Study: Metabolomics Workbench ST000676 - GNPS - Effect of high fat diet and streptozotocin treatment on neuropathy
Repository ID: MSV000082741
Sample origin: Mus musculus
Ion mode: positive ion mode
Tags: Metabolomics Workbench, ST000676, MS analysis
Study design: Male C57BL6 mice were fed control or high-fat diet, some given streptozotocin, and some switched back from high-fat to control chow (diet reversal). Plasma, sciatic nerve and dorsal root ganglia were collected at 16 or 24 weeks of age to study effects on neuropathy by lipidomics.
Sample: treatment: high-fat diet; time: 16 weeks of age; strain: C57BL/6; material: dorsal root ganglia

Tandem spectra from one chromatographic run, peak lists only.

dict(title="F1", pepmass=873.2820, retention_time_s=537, ms2=[(184.0725, 1.00), (185.0759, 0.11), (124.9992, 0.04), (870.9222, 0.04)])

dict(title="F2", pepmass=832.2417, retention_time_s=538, ms2=[(832.2382, 1.00), (691.6478, 0.33), (690.6422, 0.33), (355.0681, 0.22), (281.0513, 0.07), (429.0887, 0.04), (221.0843, 0.04), (689.6449, 0.04), (503.1051, 0.03), (341.0193, 0.03), (415.0355, 0.02), (184.0737, 0.02), (577.1204, 0.02), (266.9999, 0.02), (400.9886, 0.01), (207.0312, 0.01), (295.1074, 0.01), (815.2013, 0.01)])

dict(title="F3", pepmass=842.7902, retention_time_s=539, ms2=[(452.5187, 1.00), (680.6920, 0.21), (184.0736, 0.20), (662.6787, 0.13), (824.7071, 0.04), (657.5784, 0.02)])

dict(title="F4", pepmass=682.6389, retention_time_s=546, ms2=[(647.5930, 1.00), (665.4649, 0.92), (682.6378, 0.79), (383.3538, 0.42), (339.2902, 0.35), (609.3931, 0.30), (553.3327, 0.19), (411.3955, 0.12), (496.2764, 0.11), (665.6060, 0.09), (624.6635, 0.08), (497.2541, 0.07), (552.3185, 0.06), (311.2652, 0.06), (624.6340, 0.06), (397.3662, 0.05), (311.2527, 0.05), (551.3021, 0.05)])

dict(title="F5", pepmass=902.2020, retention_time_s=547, ms2=[(894.6948, 1.00), (895.6959, 0.98), (902.1967, 0.86), (844.6834, 0.63), (184.0743, 0.15), (886.7210, 0.13), (849.6193, 0.11), (836.6416, 0.11), (354.4059, 0.08), (850.6533, 0.08), (814.6681, 0.07), (725.6334, 0.07), (185.0777, 0.07), (689.6412, 0.06), (712.6394, 0.06), (835.5904, 0.05), (717.6851, 0.05), (726.6311, 0.05)])

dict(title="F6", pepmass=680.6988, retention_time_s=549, ms2=[(663.4528, 1.00), (607.3894, 0.32), (495.2628, 0.23), (551.3275, 0.22), (622.6476, 0.07), (439.2004, 0.05)])

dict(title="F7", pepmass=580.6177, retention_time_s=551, ms2=[(580.6228, 1.00), (302.1453, 0.90), (301.1414, 0.89), (548.5750, 0.15), (282.3135, 0.06), (534.6102, 0.05), (517.4585, 0.05), (538.5546, 0.05), (534.5873, 0.03), (563.5744, 0.03), (562.5372, 0.03), (562.5627, 0.03), (562.6083, 0.02), (265.2541, 0.02), (59.0628, 0.02), (268.2940, 0.02), (563.5185, 0.02), (562.6208, 0.02)])

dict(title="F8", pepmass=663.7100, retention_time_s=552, ms2=[(495.2647, 1.00), (607.3892, 0.99), (551.3268, 0.82), (439.2025, 0.27), (383.1409, 0.13), (327.0755, 0.05), (663.7082, 0.05), (564.6102, 0.05), (661.3240, 0.03), (640.6229, 0.03)])

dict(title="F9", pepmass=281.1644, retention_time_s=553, ms2=[(151.0285, 1.00), (150.0273, 0.91), (149.0234, 0.57), (281.1638, 0.27), (207.0937, 0.18), (206.0881, 0.06), (122.0324, 0.05), (121.0314, 0.04), (205.0905, 0.04), (93.0351, 0.03), (123.0380, 0.02)])

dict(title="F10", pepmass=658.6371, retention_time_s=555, ms2=[(640.6295, 1.00), (360.3529, 0.15), (658.6422, 0.10)])

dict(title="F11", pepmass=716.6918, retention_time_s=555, ms2=[(716.6908, 1.00), (59.0634, 0.18), (699.6009, 0.04), (601.5152, 0.01), (575.5067, 0.01), (438.4985, 0.01), (339.2891, 0.01), (326.3830, 0.01), (628.5396, 0.01)])

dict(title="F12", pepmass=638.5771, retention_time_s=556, ms2=[(620.6555, 1.00), (565.6087, 0.55), (269.3035, 0.32), (268.2993, 0.24), (369.3929, 0.13), (270.3029, 0.11), (370.3948, 0.10), (551.5919, 0.09), (621.6220, 0.06), (619.6332, 0.06), (368.3853, 0.05), (287.3161, 0.05), (286.3146, 0.05), (603.5394, 0.05), (564.6292, 0.04), (368.3160, 0.04), (400.3649, 0.04), (314.2826, 0.03)])

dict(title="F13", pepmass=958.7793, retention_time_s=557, ms2=[(900.7389, 1.00), (958.7919, 0.45), (680.6178, 0.18), (184.0733, 0.06), (301.1396, 0.04), (663.4569, 0.04)])

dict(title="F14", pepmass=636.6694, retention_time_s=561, ms2=[(636.6693, 1.00), (618.6549, 0.15), (549.5833, 0.12), (578.6224, 0.12), (268.3022, 0.10), (368.3887, 0.05), (548.5680, 0.02), (286.3126, 0.02), (88.1140, 0.02), (601.6265, 0.01), (619.6273, 0.01), (619.6482, 0.01), (256.2688, 0.01), (618.6017, 0.01), (619.4360, 0.01), (284.2869, 0.01), (59.0641, 0.01), (296.3281, 0.01)])

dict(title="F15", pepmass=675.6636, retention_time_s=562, ms2=[(640.6289, 1.00), (360.3531, 0.15), (675.6652, 0.13), (658.6415, 0.03)])

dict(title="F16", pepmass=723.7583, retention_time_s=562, ms2=[(688.6346, 1.00), (426.4031, 0.42), (425.3996, 0.28), (337.2761, 0.23), (338.2792, 0.19), (663.4513, 0.15), (706.6437, 0.07), (607.3918, 0.03), (423.3845, 0.03), (424.3858, 0.03), (665.6465, 0.03), (495.2744, 0.03), (551.3333, 0.02), (636.6664, 0.02), (622.6852, 0.02), (339.2920, 0.02), (263.2390, 0.02)])

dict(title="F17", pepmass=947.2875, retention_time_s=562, ms2=[(947.2805, 1.00), (383.4412, 0.13), (888.7502, 0.09), (382.4453, 0.06), (184.0771, 0.06), (718.6530, 0.03), (59.0629, 0.03), (369.4359, 0.02), (382.4594, 0.01)])

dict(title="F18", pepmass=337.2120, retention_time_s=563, ms2=[(59.0636, 1.00), (337.2145, 0.59), (279.0912, 0.03)])

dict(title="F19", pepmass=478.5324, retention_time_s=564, ms2=[(478.5353, 1.00), (88.1135, 0.37)])

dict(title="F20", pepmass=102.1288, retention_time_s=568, ms2=[(102.1286, 1.00), (60.0475, 0.63), (60.0836, 0.26), (58.0685, 0.06), (74.0984, 0.04), (84.0825, 0.02)])

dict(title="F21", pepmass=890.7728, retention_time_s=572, ms2=[(890.7712, 1.00), (617.5118, 0.31), (591.4953, 0.24), (873.7542, 0.18), (577.5187, 0.15), (575.5051, 0.06), (545.4546, 0.04), (603.5369, 0.04), (593.5082, 0.03), (571.4669, 0.03), (803.5694, 0.02), (569.4480, 0.02), (619.5151, 0.01), (279.2347, 0.01), (647.5117, 0.01), (705.6633, 0.01), (593.4542, 0.01), (887.9228, 0.01)])

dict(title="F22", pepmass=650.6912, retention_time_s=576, ms2=[(592.6377, 1.00), (650.6906, 0.87), (59.0639, 0.16)])

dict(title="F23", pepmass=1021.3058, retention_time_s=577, ms2=[(1021.3005, 1.00), (1002.8658, 0.70), (1003.8766, 0.47), (576.5723, 0.13), (264.2675, 0.11), (594.6389, 0.06), (602.5932, 0.04), (427.4688, 0.03), (558.5682, 0.03), (577.5721, 0.03), (59.0640, 0.03), (428.4664, 0.03), (401.2917, 0.02), (604.5922, 0.02), (426.4628, 0.02), (593.6467, 0.02), (1018.0830, 0.02), (595.5872, 0.02)])

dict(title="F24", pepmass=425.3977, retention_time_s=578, ms2=[(425.3976, 1.00), (301.3300, 0.39), (300.3233, 0.17), (283.3315, 0.03), (57.0729, 0.02), (71.0876, 0.02), (356.3850, 0.02), (83.0861, 0.01), (123.1164, 0.01), (85.1001, 0.01), (81.0722, 0.01), (69.0693, 0.01)])

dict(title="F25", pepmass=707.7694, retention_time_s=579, ms2=[(689.6453, 1.00), (620.6680, 0.88), (425.3986, 0.50), (339.2915, 0.23), (606.6638, 0.18), (592.6325, 0.12), (116.1437, 0.11), (132.1364, 0.09), (689.6985, 0.08), (649.7205, 0.07), (265.2552, 0.07), (88.1147, 0.06), (690.6932, 0.05), (184.0739, 0.05), (602.6668, 0.05), (630.5297, 0.04), (649.6949, 0.04), (620.7241, 0.04)])

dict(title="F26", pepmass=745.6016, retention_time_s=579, ms2=[(745.6096, 1.00), (604.5385, 0.16), (630.5522, 0.03), (354.4099, 0.03), (603.5540, 0.03), (355.4047, 0.02), (727.7623, 0.02), (685.7039, 0.02), (685.6393, 0.01), (603.5389, 0.01), (354.4246, 0.01), (728.5355, 0.01), (685.4305, 0.01), (467.5205, 0.01), (184.0659, 0.01)])

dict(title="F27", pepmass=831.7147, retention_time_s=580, ms2=[(831.7076, 1.00), (690.6473, 0.24), (59.0634, 0.05), (395.4035, 0.05), (394.4012, 0.05), (716.6754, 0.03), (814.6619, 0.03), (441.4925, 0.03), (440.4865, 0.02), (184.0719, 0.02), (730.6281, 0.02), (689.6384, 0.02), (340.2895, 0.02), (339.2948, 0.02), (744.7419, 0.01), (813.7206, 0.01), (339.2733, 0.01), (185.0805, 0.01)])

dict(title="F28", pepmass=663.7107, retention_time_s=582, ms2=[(663.7123, 1.00), (576.6065, 0.72), (607.3876, 0.67), (495.2662, 0.58), (551.3276, 0.50), (439.2020, 0.20), (88.1134, 0.06), (383.1389, 0.06), (327.0778, 0.03), (604.6379, 0.02), (605.6501, 0.02), (617.6779, 0.02), (661.3268, 0.02), (558.6019, 0.02), (605.6214, 0.01)])

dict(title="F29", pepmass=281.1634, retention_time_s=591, ms2=[(151.0284, 1.00), (150.0265, 0.80), (149.0232, 0.51), (281.1659, 0.21), (207.0930, 0.17), (206.0883, 0.08), (205.0856, 0.05), (123.0342, 0.04), (122.0324, 0.04), (121.0248, 0.02)])

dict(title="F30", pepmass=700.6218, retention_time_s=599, ms2=[(683.6032, 1.00), (700.6194, 0.59), (413.3090, 0.28), (143.0163, 0.11), (509.5826, 0.05), (534.5978, 0.02), (508.5882, 0.02), (388.2493, 0.02)])

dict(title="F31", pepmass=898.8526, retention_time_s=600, ms2=[(508.5818, 1.00), (601.5098, 0.96), (600.5066, 0.87), (881.7498, 0.82), (599.5007, 0.44), (603.5266, 0.18), (602.5219, 0.17), (598.4918, 0.16), (863.7394, 0.08), (597.4878, 0.05), (263.2364, 0.03), (895.8986, 0.03), (880.7446, 0.03), (264.2400, 0.02)])

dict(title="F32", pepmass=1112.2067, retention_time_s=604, ms2=[(508.5807, 1.00), (1076.9318, 0.48), (1094.9503, 0.42), (1112.2140, 0.33), (534.6000, 0.10), (668.6537, 0.06), (631.6131, 0.04), (650.6309, 0.03), (1095.9482, 0.03), (1075.9417, 0.03), (630.6179, 0.02)])

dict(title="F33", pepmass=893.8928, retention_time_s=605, ms2=[(825.7043, 1.00), (858.7286, 0.85), (88.1126, 0.64), (828.6732, 0.51), (827.6788, 0.36), (876.7395, 0.35), (800.5990, 0.33), (834.6041, 0.31), (825.6696, 0.31), (858.6765, 0.27), (576.5328, 0.26), (323.0956, 0.24), (549.4615, 0.24), (508.5882, 0.23), (184.0690, 0.22), (548.4808, 0.22), (89.1161, 0.18), (549.4852, 0.18)])

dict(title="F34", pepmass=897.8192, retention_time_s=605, ms2=[(880.7451, 1.00), (600.5057, 0.95), (598.4906, 0.60), (602.5215, 0.59), (599.5028, 0.52), (576.5071, 0.44), (597.4878, 0.31), (601.5181, 0.30), (575.5040, 0.21), (626.5203, 0.17), (624.5048, 0.13), (862.7324, 0.11), (550.4915, 0.07), (625.5156, 0.06), (574.4877, 0.06), (894.9072, 0.05), (623.5009, 0.05), (549.4855, 0.05)])

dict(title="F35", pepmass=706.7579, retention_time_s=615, ms2=[(706.7527, 1.00), (648.6982, 0.25), (59.0643, 0.04), (689.7212, 0.04), (184.0734, 0.03), (689.6862, 0.02), (660.7335, 0.02), (688.7210, 0.02), (688.7589, 0.01), (550.5900, 0.01), (340.3694, 0.01), (409.4110, 0.01), (648.7516, 0.01), (660.7649, 0.01)])

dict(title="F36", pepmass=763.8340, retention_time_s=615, ms2=[(676.7307, 1.00), (116.1428, 0.69), (184.0738, 0.40), (746.7516, 0.30), (662.7145, 0.25), (648.7220, 0.12), (186.0753, 0.09), (662.6875, 0.07), (185.0767, 0.05), (705.7921, 0.03), (648.6694, 0.03), (284.3144, 0.03), (578.5104, 0.03)])

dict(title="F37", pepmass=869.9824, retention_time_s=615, ms2=[(601.5285, 1.00), (851.7438, 0.86), (599.5163, 0.78), (587.5001, 0.65), (573.4924, 0.62), (792.7231, 0.38), (617.5223, 0.27), (851.7742, 0.24), (575.5149, 0.20), (527.4674, 0.19), (851.8298, 0.16), (88.1131, 0.14), (600.4899, 0.13), (597.4915, 0.13), (589.5072, 0.13), (587.5247, 0.13), (572.4901, 0.13), (249.2232, 0.13)])

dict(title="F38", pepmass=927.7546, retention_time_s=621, ms2=[(537.6153, 1.00), (536.6116, 0.69), (910.7849, 0.05), (605.5411, 0.05), (606.5402, 0.04), (627.5267, 0.04), (628.5333, 0.04), (604.5370, 0.03)])

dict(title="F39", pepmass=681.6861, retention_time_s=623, ms2=[(664.4523, 1.00), (338.3777, 0.66), (282.3150, 0.46), (608.3948, 0.31), (681.6885, 0.24), (607.3862, 0.13), (552.3143, 0.12), (552.3376, 0.11), (496.2888, 0.10), (496.2651, 0.08), (356.3867, 0.08), (340.3984, 0.06), (551.3228, 0.06), (664.4905, 0.06), (495.2878, 0.06), (536.6330, 0.05), (495.2609, 0.05), (608.4184, 0.04)])

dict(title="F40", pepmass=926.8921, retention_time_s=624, ms2=[(536.6115, 1.00), (627.5323, 0.46), (629.5484, 0.40), (601.5173, 0.37), (909.7863, 0.31), (605.5392, 0.13), (604.5334, 0.13), (603.5289, 0.10), (599.5031, 0.06), (626.5206, 0.06), (625.5145, 0.03), (579.5272, 0.03), (578.5188, 0.03), (891.7818, 0.02)])

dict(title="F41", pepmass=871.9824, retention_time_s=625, ms2=[(184.0720, 1.00), (575.5041, 0.61), (601.5247, 0.49), (573.4856, 0.38), (574.4810, 0.31), (600.5107, 0.28), (599.5226, 0.25), (599.4965, 0.22), (686.6076, 0.20), (185.0758, 0.19), (575.5255, 0.18), (687.6170, 0.17), (593.6746, 0.17), (593.6373, 0.16), (854.7689, 0.16), (574.5001, 0.15), (598.5043, 0.14), (577.5261, 0.14)])

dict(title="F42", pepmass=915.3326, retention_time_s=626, ms2=[(915.3318, 1.00), (611.8787, 0.55), (610.8726, 0.52), (612.8850, 0.36), (613.8909, 0.15), (609.8649, 0.06), (614.8906, 0.02), (912.4105, 0.01)])

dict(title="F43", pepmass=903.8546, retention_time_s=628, ms2=[(604.5309, 1.00), (603.5255, 0.98), (602.5200, 0.62), (605.5410, 0.60), (606.5433, 0.47), (886.7830, 0.45), (601.5087, 0.27), (600.5032, 0.09), (630.5500, 0.05), (578.5189, 0.04), (868.7789, 0.04), (629.5404, 0.04), (607.5539, 0.04), (579.5257, 0.04), (608.5615, 0.03), (577.5172, 0.03), (900.9196, 0.03), (580.5298, 0.03)])

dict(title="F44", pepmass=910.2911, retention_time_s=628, ms2=[(910.2974, 1.00), (607.8505, 0.13), (606.8542, 0.13), (605.8409, 0.09), (608.8638, 0.08), (610.8763, 0.07), (611.8732, 0.05), (609.8580, 0.04), (609.8857, 0.04), (612.8815, 0.03), (627.5345, 0.03), (604.8380, 0.02), (604.5366, 0.01), (601.5172, 0.01), (603.5401, 0.01), (602.5301, 0.01), (603.4965, 0.01), (593.2703, 0.01)])

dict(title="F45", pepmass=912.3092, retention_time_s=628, ms2=[(912.3163, 1.00), (609.8653, 0.19), (608.8609, 0.18), (607.8505, 0.17), (610.8753, 0.15), (611.8737, 0.09), (612.8807, 0.05), (613.8915, 0.02), (591.5298, 0.02), (606.8438, 0.01), (613.5208, 0.01), (608.9177, 0.01), (614.8958, 0.01), (895.7688, 0.01)])

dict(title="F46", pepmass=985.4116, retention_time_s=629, ms2=[(985.4095, 1.00), (88.1133, 0.09), (102.1286, 0.08), (184.0779, 0.04), (603.5699, 0.03), (103.0845, 0.03)])

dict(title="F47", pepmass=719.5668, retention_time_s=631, ms2=[(719.5642, 1.00), (604.5330, 0.11), (578.5293, 0.09), (351.2200, 0.08), (687.6761, 0.04), (684.6887, 0.04), (673.7599, 0.04), (661.6749, 0.03), (340.3577, 0.03), (590.6621, 0.03), (604.5586, 0.02), (701.7627, 0.01), (632.6783, 0.01), (576.5900, 0.01)])

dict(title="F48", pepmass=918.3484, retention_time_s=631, ms2=[(918.3525, 1.00), (613.8917, 0.89), (614.8965, 0.11), (612.8842, 0.10)])

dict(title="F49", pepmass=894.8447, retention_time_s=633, ms2=[(894.8394, 1.00), (88.1128, 0.10), (578.5193, 0.06), (577.5195, 0.03), (859.7233, 0.02), (711.6082, 0.02), (578.5468, 0.02), (577.3816, 0.02), (184.0730, 0.02), (829.6625, 0.02), (59.0644, 0.02), (891.9390, 0.02), (888.7802, 0.01), (552.5037, 0.01), (835.6210, 0.01), (834.7582, 0.01), (623.5130, 0.01), (589.5375, 0.01)])

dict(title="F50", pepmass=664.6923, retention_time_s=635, ms2=[(496.2602, 1.00), (608.3891, 0.99), (552.3270, 0.71), (495.2696, 0.52), (551.3300, 0.38), (629.5270, 0.28), (549.4794, 0.22), (354.3744, 0.16), (440.2021, 0.16), (646.6979, 0.14), (282.3129, 0.14), (549.5046, 0.13), (338.3750, 0.13), (646.6334, 0.12), (340.3978, 0.10), (578.6467, 0.09), (356.3921, 0.09), (426.4287, 0.08)])

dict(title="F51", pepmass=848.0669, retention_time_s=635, ms2=[(760.8315, 1.00), (575.4996, 0.87), (576.5048, 0.69), (549.4919, 0.48), (550.4941, 0.47), (577.5285, 0.38), (574.4797, 0.38), (662.6005, 0.25), (760.8002, 0.19), (548.4728, 0.19), (602.5204, 0.17), (551.5115, 0.16), (746.8058, 0.15), (339.2869, 0.14), (830.8452, 0.13), (578.4905, 0.11), (573.4771, 0.11), (830.6437, 0.10)])

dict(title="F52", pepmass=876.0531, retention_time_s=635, ms2=[(577.5167, 1.00), (603.5332, 0.77), (575.5017, 0.21), (579.5325, 0.12), (576.5065, 0.07), (859.7686, 0.06), (602.5208, 0.06), (578.5187, 0.05), (605.5454, 0.05), (601.5171, 0.03), (265.2514, 0.02)])

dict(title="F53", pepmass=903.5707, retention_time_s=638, ms2=[(603.5300, 1.00), (604.5338, 0.99), (602.5192, 0.61), (606.5488, 0.54), (601.5156, 0.54), (605.5477, 0.47), (886.7911, 0.39), (630.5510, 0.14), (576.5044, 0.08), (629.5483, 0.07), (900.9309, 0.07), (578.5192, 0.06), (265.2514, 0.06), (868.7778, 0.06), (575.5004, 0.05), (339.2881, 0.05), (263.2363, 0.04), (577.5158, 0.04)])

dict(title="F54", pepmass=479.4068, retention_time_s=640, ms2=[(88.1134, 1.00), (89.1160, 0.23), (338.2904, 0.03), (338.2732, 0.03), (339.2887, 0.02)])

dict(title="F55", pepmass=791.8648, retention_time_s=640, ms2=[(704.7598, 1.00), (791.8602, 0.33), (606.5497, 0.22), (340.3558, 0.07), (284.2971, 0.04), (605.5419, 0.02), (184.0746, 0.02)])

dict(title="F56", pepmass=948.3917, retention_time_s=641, ms2=[(948.3953, 1.00), (643.9363, 0.19), (644.9433, 0.18), (612.8831, 0.09), (611.8726, 0.08), (645.9484, 0.05), (613.8817, 0.03), (642.9402, 0.02), (603.5479, 0.02), (613.9041, 0.02), (88.1117, 0.01), (882.7522, 0.01), (644.5220, 0.01), (642.9060, 0.01), (611.9166, 0.01), (565.6664, 0.01)])

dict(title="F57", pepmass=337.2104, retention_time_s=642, ms2=[(59.0636, 1.00), (337.2143, 0.57)])

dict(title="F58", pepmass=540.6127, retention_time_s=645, ms2=[(301.3294, 1.00), (302.3314, 0.68), (300.3248, 0.45), (283.3176, 0.02)])

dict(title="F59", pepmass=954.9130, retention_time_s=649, ms2=[(564.6431, 1.00), (633.5782, 0.32), (872.7742, 0.30), (937.8177, 0.24), (653.5506, 0.21), (655.5675, 0.13), (605.5466, 0.12), (607.5667, 0.08), (627.5408, 0.06), (625.5163, 0.04), (287.2361, 0.04), (681.5765, 0.03), (631.5709, 0.03), (269.2265, 0.03), (657.5820, 0.03), (603.5336, 0.03), (919.8110, 0.03), (627.5190, 0.02)])

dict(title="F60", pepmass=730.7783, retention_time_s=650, ms2=[(730.7791, 1.00), (339.2889, 0.60), (392.2916, 0.31), (294.3156, 0.02), (712.5749, 0.02), (702.7784, 0.02), (589.5574, 0.02), (712.5511, 0.01)])

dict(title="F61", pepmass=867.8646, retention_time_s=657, ms2=[(580.5368, 1.00), (579.5336, 0.65)])

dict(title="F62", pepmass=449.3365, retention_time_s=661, ms2=[(449.3407, 1.00), (59.0633, 0.52), (301.1411, 0.03)])

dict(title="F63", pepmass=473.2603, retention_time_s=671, ms2=[(473.2612, 1.00), (413.2621, 0.17), (59.0638, 0.09), (361.1945, 0.09), (301.1423, 0.05), (88.1147, 0.05), (226.9972, 0.03), (414.2756, 0.03), (417.2761, 0.03), (413.0204, 0.02), (413.2971, 0.01), (305.1368, 0.01), (357.1344, 0.01), (413.2284, 0.01), (412.9099, 0.01), (102.1280, 0.01), (309.0014, 0.01), (325.0120, 0.01)])

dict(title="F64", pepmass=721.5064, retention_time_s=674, ms2=[(721.5030, 1.00), (606.5587, 0.14), (451.2213, 0.03), (397.2834, 0.03), (580.5417, 0.02), (59.0620, 0.02), (704.5359, 0.02), (369.3580, 0.01), (397.2688, 0.01), (369.3413, 0.01), (593.6457, 0.01), (59.0689, 0.01), (370.3442, 0.01), (719.2671, 0.01), (285.2395, 0.01), (579.5393, 0.01), (719.2284, 0.01)])

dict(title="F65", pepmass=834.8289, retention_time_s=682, ms2=[(834.8306, 1.00), (561.5584, 0.45), (535.5436, 0.30), (747.4910, 0.10), (563.5695, 0.07), (563.5901, 0.07), (184.0736, 0.05), (651.6016, 0.03), (817.8144, 0.02), (533.5099, 0.02), (589.5867, 0.02), (799.8680, 0.02), (774.5333, 0.02), (817.8480, 0.02), (594.6436, 0.02), (774.5084, 0.02), (577.5999, 0.01), (505.5016, 0.01)])

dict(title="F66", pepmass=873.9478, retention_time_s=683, ms2=[(873.9457, 1.00), (786.8422, 0.56), (184.0727, 0.50), (815.8731, 0.33), (688.6296, 0.31), (576.5069, 0.17), (602.5222, 0.10), (575.5066, 0.09), (600.5117, 0.08), (185.0780, 0.06), (689.6379, 0.06), (594.6539, 0.05), (573.4929, 0.04), (574.4886, 0.04), (856.7440, 0.04), (601.5107, 0.04), (595.6578, 0.03), (599.5067, 0.03)])

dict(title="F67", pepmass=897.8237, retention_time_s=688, ms2=[(897.8207, 1.00), (207.9989, 0.02), (690.6569, 0.02), (712.6320, 0.01), (600.5117, 0.01), (810.6040, 0.01), (880.7351, 0.01), (712.6589, 0.01), (184.0731, 0.01), (837.6727, 0.01), (609.5801, 0.01)])

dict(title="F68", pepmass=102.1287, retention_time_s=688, ms2=[(102.1278, 1.00), (60.0477, 0.78), (60.0839, 0.29), (58.0674, 0.13), (74.0976, 0.07), (57.0724, 0.02), (72.0827, 0.02)])

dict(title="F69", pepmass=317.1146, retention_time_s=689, ms2=[(317.1158, 1.00), (256.9619, 0.13), (128.9502, 0.07), (282.2406, 0.04), (88.1164, 0.04), (88.1087, 0.02), (264.2355, 0.02), (102.1271, 0.02)])

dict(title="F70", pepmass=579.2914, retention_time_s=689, ms2=[(301.1414, 1.00), (579.2886, 0.17)])

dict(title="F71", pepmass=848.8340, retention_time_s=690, ms2=[(575.5024, 1.00), (549.4868, 0.44), (577.5963, 0.41), (577.5245, 0.38), (551.5021, 0.28), (549.5582, 0.16), (663.6227, 0.14), (575.5728, 0.11), (831.7290, 0.11), (576.4999, 0.10), (533.5291, 0.09), (575.5894, 0.07), (603.5494, 0.07), (603.5259, 0.06), (661.6078, 0.06), (589.5847, 0.06), (846.1213, 0.05), (831.8618, 0.05)])

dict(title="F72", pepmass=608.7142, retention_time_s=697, ms2=[(282.3145, 1.00), (520.5802, 0.92), (538.5905, 0.13), (268.2985, 0.05), (296.3299, 0.04), (310.3455, 0.03), (606.7158, 0.03), (454.4960, 0.03)])

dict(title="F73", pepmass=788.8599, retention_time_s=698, ms2=[(788.8511, 1.00), (184.0722, 0.27), (603.5351, 0.17)])

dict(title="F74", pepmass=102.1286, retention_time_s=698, ms2=[(102.1280, 1.00), (60.0474, 0.68), (60.0838, 0.30), (58.0677, 0.12), (74.0980, 0.07), (72.0828, 0.02), (57.0727, 0.02)])
